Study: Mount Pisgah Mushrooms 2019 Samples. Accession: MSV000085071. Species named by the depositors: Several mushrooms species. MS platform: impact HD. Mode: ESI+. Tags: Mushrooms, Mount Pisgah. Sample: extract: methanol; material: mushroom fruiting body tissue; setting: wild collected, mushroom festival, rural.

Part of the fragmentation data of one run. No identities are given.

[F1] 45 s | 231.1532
strong (>30%): 84.9976 86.0657
medium (5-30%): 69.0372 70.0323 74.0282 116.0432
weak (<5%): 71.0369 72.0490 84.0510 86.0018 87.0695 132.0757 144.0782 173.0591

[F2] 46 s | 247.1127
strong (>30%): 86.0655 105.0413 109.9963 113.0800 132.0765 141.0780 166.0637
medium (5-30%): 69.9954 84.0509 85.0093 88.0091 138.0669 156.0784 201.1031

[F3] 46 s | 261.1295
strong (>30%): 84.0136 86.0661 132.0764 197.1086
medium (5-30%): 102.0263
weak (<5%): 84.9979 85.0165 87.0688 105.0430 129.0398 133.0783 152.0824 198.1131 243.1164

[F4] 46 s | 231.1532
strong (>30%): 84.9979 86.0659
medium (5-30%): 69.0368 70.0325 116.0431
weak (<5%): 72.0479 74.0275 86.0022 87.0692 110.0445 117.0466 120.0530 144.0774 173.0598

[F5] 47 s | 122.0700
strong (>30%): 77.0069 79.0229 103.0259 105.0165 105.0416
medium (5-30%): 95.0199 104.0303 106.0450
weak (<5%): 78.0103 80.0260 96.0223 102.0177 106.0179

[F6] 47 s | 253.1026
strong (>30%): 120.0542
medium (5-30%): 103.0265 105.0416 121.0575 166.0638
weak (<5%): 106.0457 112.0122 124.0127 131.0239 140.0095 144.0553 149.0360 162.0668 207.0948

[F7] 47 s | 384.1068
strong (>30%): 252.0570
medium (5-30%): 120.0538 136.0383 162.0552 188.0364 192.0315 206.0488 234.0450 253.0602
weak (<5%): 148.0369 163.0586 207.0936 235.0483 301.1068

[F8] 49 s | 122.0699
strong (>30%): 77.0069 79.0228 103.0258 105.0164 105.0414
medium (5-30%): 78.0087 95.0199 104.0296 106.0450
weak (<5%): 80.0218 96.0232 102.0161 106.0199

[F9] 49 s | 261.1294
strong (>30%): 84.0133 86.0662 102.0270 132.0767 197.1078
medium (5-30%): 72.0486 84.0478 110.0421 129.0405 129.0763 133.0793 143.0922 183.0921 243.1184

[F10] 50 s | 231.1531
strong (>30%): 86.0660 116.0433
medium (5-30%): 69.0372 70.0327 72.0481 84.9976
weak (<5%): 71.0380 84.0498 87.0690 117.0475 118.0598 120.0530 132.0772

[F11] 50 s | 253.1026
strong (>30%): 120.0541
medium (5-30%): 103.0257 105.0416 121.0579 166.0640
weak (<5%): 107.0214 121.9969 131.0236 144.0560 146.0365 149.0368 162.0690 207.0948 236.1109

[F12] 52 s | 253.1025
strong (>30%): 120.0542
medium (5-30%): 103.0256 105.0412 121.0570 166.0639 236.1119
weak (<5%): 106.0443 131.0235 132.0552 134.0707 144.0568 149.0360 162.0687 207.0932

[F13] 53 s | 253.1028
strong (>30%): 105.0416 120.0540
medium (5-30%): 103.0260 121.0573 166.0640 236.1110
weak (<5%): 106.0451 131.0244 134.0717 144.0566 146.0360 149.0358 207.0942 218.0996

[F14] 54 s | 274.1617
strong (>30%): 129.0759 144.0414
medium (5-30%): 72.0482 84.0136 84.0499 86.0658 116.0429 120.0534 132.0755 161.0697
weak (<5%): 143.0943 144.0772 145.0438 175.0633

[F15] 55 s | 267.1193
strong (>30%): 120.0542
medium (5-30%): 74.0277 91.0246 105.0417 119.0230 121.0585 131.0233 136.0505 158.0740 166.0645 183.1271 211.1260
weak (<5%): 103.0263 110.0434

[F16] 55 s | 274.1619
strong (>30%): 144.0413
medium (5-30%): 72.0488 84.0139 86.0662 116.0433 120.0552 129.0766 132.0769 145.0438 161.0689
weak (<5%): 84.0497 115.0596 144.0765 175.0990

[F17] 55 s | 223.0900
strong (>30%): 120.0540
medium (5-30%): 103.0257 108.0405 121.0575 166.0638 185.0611 186.0691
weak (<5%): 84.0507 91.0243 93.0407 107.0310 131.0240 187.0731 221.0413

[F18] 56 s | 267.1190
strong (>30%): 120.0544
medium (5-30%): 74.0280 91.0241 119.0229 121.0572 136.0505 166.0634
weak (<5%): 70.0326 103.0258 105.0414 110.0428 131.0225 149.0365 158.0734

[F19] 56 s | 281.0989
strong (>30%): 120.0543
medium (5-30%): 88.0089 91.0243 103.0259 110.0428 121.0574 130.0395 136.0361 156.0528 166.0638 172.0537 175.0647 182.0395 200.0506

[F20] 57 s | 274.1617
strong (>30%): 144.0411
medium (5-30%): 84.0133 84.0499 86.0660 110.0442 115.0584 116.0442 120.0537 129.0770 132.0759 143.0569 157.1108 161.0686 203.1202

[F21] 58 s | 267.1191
strong (>30%): 120.0540
medium (5-30%): 74.0280 103.0254 121.0575 166.0638
weak (<5%): 84.0510 91.0242 105.0418 110.0438 131.0236 136.0511 149.0354 158.0728 176.0847

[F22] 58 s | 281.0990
strong (>30%): 120.0542
medium (5-30%): 88.0088 91.0242 103.0262 121.0575 130.0397 136.0366 162.0182 166.0642 172.0533 175.0652 182.0383 200.0512
weak (<5%): 131.0233

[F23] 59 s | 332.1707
strong (>30%): 70.0323 86.0661 116.0438 187.0870 217.0998
medium (5-30%): 72.0489 102.0267 127.0610 129.0764 142.0624 144.0420 155.0577 185.1436 201.0675

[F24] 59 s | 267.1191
strong (>30%): 120.0540
medium (5-30%): 74.0279 103.0261 121.0581 158.0733 166.0637
weak (<5%): 84.0130 91.0241 107.0208 110.0441 131.0236 136.0467 146.0352 149.0358

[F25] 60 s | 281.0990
strong (>30%): 120.0541
medium (5-30%): 88.0090 91.0242 103.0257 121.0575 130.0399 166.0638 172.0535 175.0651 182.0393 200.0509
weak (<5%): 107.0215 131.0233 144.0569

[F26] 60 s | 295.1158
strong (>30%): 120.0540
medium (5-30%): 84.0136 86.0660 102.0253 105.0419 121.0578 136.0379 162.0317 164.0705 166.0641 186.0712 231.0964
weak (<5%): 103.0256 167.0676

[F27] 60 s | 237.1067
strong (>30%): 120.0542
medium (5-30%): 70.0328 84.0502 103.0255 105.0417 121.0556 129.0760 130.0389 144.0561 158.0382 159.0467 166.0642 176.0476 227.0982

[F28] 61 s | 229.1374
strong (>30%): 70.0324 86.0659 116.0434
weak (<5%): 69.0370 71.0354 72.0491 87.0695 98.0296 117.0472

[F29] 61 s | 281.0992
strong (>30%): 120.0541
medium (5-30%): 88.0088 91.0245 103.0256 121.0578 130.0391 166.0638 172.0545 175.0645 182.0394 200.0506
weak (<5%): 131.0242 157.0423 190.0657

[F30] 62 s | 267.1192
strong (>30%): 120.0538
medium (5-30%): 72.0487 74.0277 84.0139 86.0658 98.9474 110.0432 121.0570 129.0774 136.0359 156.0521 166.0643 175.0986 176.0860

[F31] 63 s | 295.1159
strong (>30%): 120.0542
medium (5-30%): 84.0135 86.0658 121.0573 166.0637 186.0702 231.0956
weak (<5%): 102.0261 103.0258 131.0235 136.0384 149.0359 165.0311 167.0681

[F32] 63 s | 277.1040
strong (>30%): 120.0539
medium (5-30%): 84.0134 84.0505 86.0665 103.0253 110.0439 129.0764 144.0770 166.0632 186.0695 221.0837
weak (<5%): 72.0474 121.0568 156.0518

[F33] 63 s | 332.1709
strong (>30%): 86.0659 102.0263 173.0699 187.1231 217.0998
medium (5-30%): 70.0325 84.0136 116.0436 130.0606 132.0764 155.0575 187.0875 197.1085 199.1605

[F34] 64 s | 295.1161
strong (>30%): 120.0541
medium (5-30%): 84.0136 86.0658 102.0258 103.0256 121.0574 166.0640 186.0695 231.0952
weak (<5%): 110.0440 131.0241 136.0497 149.0358 167.0676

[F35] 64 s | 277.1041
strong (>30%): 120.0536
medium (5-30%): 70.0326 84.0129 84.0498 86.0664 103.0271 110.0438 116.0440 121.0596 129.0749 130.0405 144.0573 166.0631 221.0856

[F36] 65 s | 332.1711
strong (>30%): 86.0660 102.0263 173.0705 187.1232 217.1001
medium (5-30%): 70.0332 116.0437 127.0616 130.0602 132.0778 155.0591 197.1092 215.1194 243.1163

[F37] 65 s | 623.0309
strong (>30%): 477.9842 540.0034 623.0318
medium (5-30%): 331.9424 351.9515 393.9624 413.9697 415.9654 455.9805 475.9892 541.0038 558.0159
weak (<5%): 289.9299 457.9794

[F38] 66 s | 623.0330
strong (>30%): 477.9843 540.0028 623.0323
medium (5-30%): 289.9290 331.9424 351.9492 393.9631 413.9687 415.9656 455.9807 457.9736 475.9891 541.0062 558.0160

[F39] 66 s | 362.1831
strong (>30%): 86.0659 102.0264 140.0463 144.0399 162.0527 197.1075 200.1084 203.0843 215.1218 231.0804
medium (5-30%): 84.0131 132.0749 158.0582 201.0735

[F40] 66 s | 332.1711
strong (>30%): 86.0661 102.0260 116.0428 130.0603 132.0770 155.0594 173.0702 197.1083 217.0997
medium (5-30%): 70.0319 84.0133 187.1243 215.1197 243.1171

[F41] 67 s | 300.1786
strong (>30%): 70.0323 201.1043 229.1370
medium (5-30%): 84.0496 86.0674 105.0419 110.0428 116.0421 120.0557 129.0762 141.0754 156.0447 202.1084 235.9540

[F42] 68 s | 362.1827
strong (>30%): 86.0663 140.0456 200.1094 203.0840
medium (5-30%): 84.0138 102.0260 144.0410 168.0440 186.0482 197.1082 201.0752 215.1203 245.0665 309.1667

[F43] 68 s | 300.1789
strong (>30%): 70.0323 156.0450 201.1044 207.9556 209.9528 229.1361 234.9698 235.9532 236.9657 237.9507
medium (5-30%): 84.0495 86.0658 184.0433 211.9334

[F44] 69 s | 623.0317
strong (>30%): 477.9867 540.0035 623.0320
medium (5-30%): 331.9413 351.9505 393.9626 413.9694 415.9633 455.9796 457.9772 475.9892 541.0071 558.0134
weak (<5%): 289.9297

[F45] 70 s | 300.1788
strong (>30%): 156.0452 207.9563 209.9538 235.9524 236.9659 237.9514
medium (5-30%): 129.0322 157.0313 184.0435 201.1052 211.9327 229.1377 234.9703 252.9818

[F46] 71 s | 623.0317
strong (>30%): 477.9837 540.0037 623.0311
medium (5-30%): 289.9306 331.9434 351.9487 393.9614 413.9723 415.9646 455.9828 475.9896 541.0063 558.0135
weak (<5%): 353.9442

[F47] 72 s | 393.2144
strong (>30%): 150.0679 216.1048 230.1221 307.1526 309.1693
medium (5-30%): 164.0834 180.0806 182.0962 198.0926 212.1096 310.1729 339.1797 355.1776 357.1887

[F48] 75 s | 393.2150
strong (>30%): 150.0676 216.1046 230.1214 309.1680
medium (5-30%): 72.0487 180.0804 182.0974 198.0928 212.1107 258.1190 307.1529 339.1801 355.1744 357.1912

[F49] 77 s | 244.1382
strong (>30%): 84.9975
medium (5-30%): 83.0179 84.0139 84.0508 86.0649 98.9472 105.0411 129.0762 144.0589 144.0741 185.0593
weak (<5%): 167.0149 207.0357 225.0769

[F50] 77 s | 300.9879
strong (>30%): 156.0453 207.9567 209.9528 235.9539 237.9526
medium (5-30%): 129.0316 147.0441 157.0291 184.0426 211.9339 234.9694 236.9673 252.9824 282.9752

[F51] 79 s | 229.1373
strong (>30%): 72.0484 86.0661 116.0427
medium (5-30%): 69.0365 70.0324 84.0492 105.0424 117.0493 130.0621 130.9763 148.0501 156.0756 157.0765 160.9949

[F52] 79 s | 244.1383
strong (>30%): 84.9977
medium (5-30%): 83.0180 84.0493 185.0593
weak (<5%): 70.0342 95.0223 101.0311 121.0018 144.0766 150.9619 154.0487 175.0936 187.0591 244.1384

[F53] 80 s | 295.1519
strong (>30%): 120.0531 136.0507
medium (5-30%): 86.0658 91.0243 103.0276 119.0208 137.0506 156.0473 157.0290 165.0325 166.0626 207.9577 209.9348 235.9530

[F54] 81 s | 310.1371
strong (>30%): 86.0660
medium (5-30%): 70.0328 87.0714 105.0428 110.0449 120.0555 129.0753 132.0752 133.0245 169.1121 178.0492 196.0458 215.1197 264.1282

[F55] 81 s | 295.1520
strong (>30%): 120.0542 136.0512
medium (5-30%): 84.0147 86.0654 91.0234 101.0420 103.0241 119.0234 137.0567 149.0353 166.0651 167.0680 177.0798 209.9361

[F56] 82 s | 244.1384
strong (>30%): 84.9977
medium (5-30%): 83.0181 84.0499 101.0323 144.0759 185.0614
weak (<5%): 84.0149 86.0667 119.0586 129.0753 157.0543 175.0996 187.0535 244.1346

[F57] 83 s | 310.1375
strong (>30%): 86.0664 120.0537
medium (5-30%): 70.0319 84.0487 110.0432 124.0148 132.0773 133.0263 136.0524 169.1101 178.0502 196.0444 264.1283 266.1721

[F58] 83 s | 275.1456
strong (>30%): 84.0130 86.0654 144.0397 162.0529
medium (5-30%): 83.0292 84.0495 91.0240 97.0358 102.0258 115.0607 116.0436 120.0543 132.0780 143.0928

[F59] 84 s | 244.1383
strong (>30%): 84.9977
medium (5-30%): 83.0184 84.0499 101.0300 144.0761 185.0608
weak (<5%): 84.0189 86.0003 86.0650 95.0317 110.0417 120.0527 129.0770 162.0883

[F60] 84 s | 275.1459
strong (>30%): 84.0137 86.0662 144.0410 162.0533
medium (5-30%): 69.0367 70.0313 84.0501 98.0316 102.0256 116.0420 125.0702 129.0758 132.0753 211.1254
